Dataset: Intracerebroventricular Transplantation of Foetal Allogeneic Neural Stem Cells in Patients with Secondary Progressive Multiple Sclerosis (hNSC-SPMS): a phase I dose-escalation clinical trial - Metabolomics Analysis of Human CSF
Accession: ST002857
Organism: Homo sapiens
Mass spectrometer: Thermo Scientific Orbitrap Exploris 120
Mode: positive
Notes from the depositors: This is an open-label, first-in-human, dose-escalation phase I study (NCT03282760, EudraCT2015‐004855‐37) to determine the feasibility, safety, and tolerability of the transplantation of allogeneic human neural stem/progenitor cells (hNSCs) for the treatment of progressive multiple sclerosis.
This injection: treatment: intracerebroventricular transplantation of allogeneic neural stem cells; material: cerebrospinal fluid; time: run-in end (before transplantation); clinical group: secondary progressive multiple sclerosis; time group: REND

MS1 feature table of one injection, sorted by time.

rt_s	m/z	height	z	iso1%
140	186.1852	1.2e5	-	-
140	282.2428	7.0e4	-	-
140	480.1575	6.8e4	-	-
140	357.0493	3.0e5	-	-
140	359.2405	2.3e5	-	-
140	354.2852	1.4e5	-	-
140	415.2668	8.8e4	-	-
140	359.0460	5.3e4	-	-
140	321.2400	4.8e4	-	-
140	358.0482	4.8e4	-	-
140	327.2143	3.9e5	1	16
140	368.3159	2.1e5	1	28
140	371.2405	1.8e5	-	-
140	251.1279	1.5e5	-	-
140	336.2510	1.4e5	-	-
140	555.0794	7.5e4	-	-
140	440.8693	7.2e4	-	-
140	382.0713	7.1e4	2	53
140	390.2980	8.7e5	1	20
140	407.1830	4.1e5	-	-
140	113.0711	3.7e5	-	-
140	178.0685	2.5e5	-	-
140	332.3313	2.3e5	1	27
140	393.2612	1.1e5	1	26
140	596.1378	8.4e4	-	-
140	372.8818	6.4e4	-	-
140	361.5582	6.1e4	2	63
140	709.0913	5.8e4	1	63
141	628.1952	8.2e5	1	46
141	695.1149	5.6e5	1	45
141	449.1640	2.7e5	-	-
141	319.2244	1.7e5	1	26
141	381.2613	1.0e5	-	-
141	717.1330	8.9e4	1	61
141	297.2426	8.3e4	-	-
141	597.1346	5.7e4	1	33
141	85.0762	4.3e5	-	-
141	124.0871	4.1e5	-	-
141	309.2061	3.7e5	-	-
141	442.2589	3.2e5	1	32
141	397.2010	2.8e5	-	-
141	83.0605	2.4e5	-	-
141	87.0918	2.0e5	-	-
141	128.1184	1.9e5	-	-
141	198.1852	1.7e5	-	-
141	440.2432	1.4e5	-	-
141	126.1027	1.3e5	-	-
141	263.1279	9.0e4	-	-
141	716.1937	5.5e4	-	-
141	280.2635	6.1e5	1	19
141	388.2823	5.5e5	1	22
141	644.1902	4.8e5	1	49
141	649.1455	2.1e5	1	54
141	366.3003	1.8e5	1	30
141	595.1374	1.7e5	-	-
141	197.1536	9.3e4	-	-
141	431.2980	8.8e4	-	-
141	501.1078	4.8e4	-	-
141	320.2561	8.3e5	1	19
141	352.3211	6.7e4	-	-
141	671.1271	5.2e4	1	55
142	387.2718	3.4e5	1	17
142	579.1058	8.6e4	1	53
142	145.9792	7.1e4	-	-
142	640.1067	6.4e4	-	-
142	382.3164	5.7e4	-	-
142	855.2067	5.0e4	-	-
142	330.2404	4.7e4	-	-
142	343.2456	6.9e5	1	15
142	113.0711	4.0e5	-	-
142	124.0871	2.3e5	-	-
142	83.0604	1.7e5	-	-
142	243.1356	1.6e5	-	-
142	211.1094	1.4e5	-	-
142	338.2902	1.2e5	-	-
142	431.3156	1.0e5	-	-
142	521.2854	5.8e4	-	-
142	249.1850	4.3e5	1	18
142	277.2374	4.0e5	1	13
142	294.2640	3.7e5	-	-
142	330.1806	1.2e5	-	-
142	312.2298	6.5e4	-	-
143	241.1774	8.3e5	-	-
143	219.1955	2.0e5	-	-
143	103.9555	1.5e5	-	-
143	939.5963	6.8e4	1	63
143	340.2611	4.9e4	-	-
143	235.1693	4.8e5	-	-
143	540.8897	1.2e5	-	-
143	577.1058	6.7e4	1	37
143	487.0921	3.3e5	1	38
143	355.2844	2.2e5	-	-
143	926.2483	1.6e5	1	75
143	341.3163	6.6e4	-	-
143	278.2479	6.5e4	-	-
143	647.3925	6.0e4	1	46
143	931.2042	5.0e5	1	82
143	357.3000	4.4e5	1	18
143	204.1383	2.5e5	-	-
143	472.9022	9.9e4	-	-
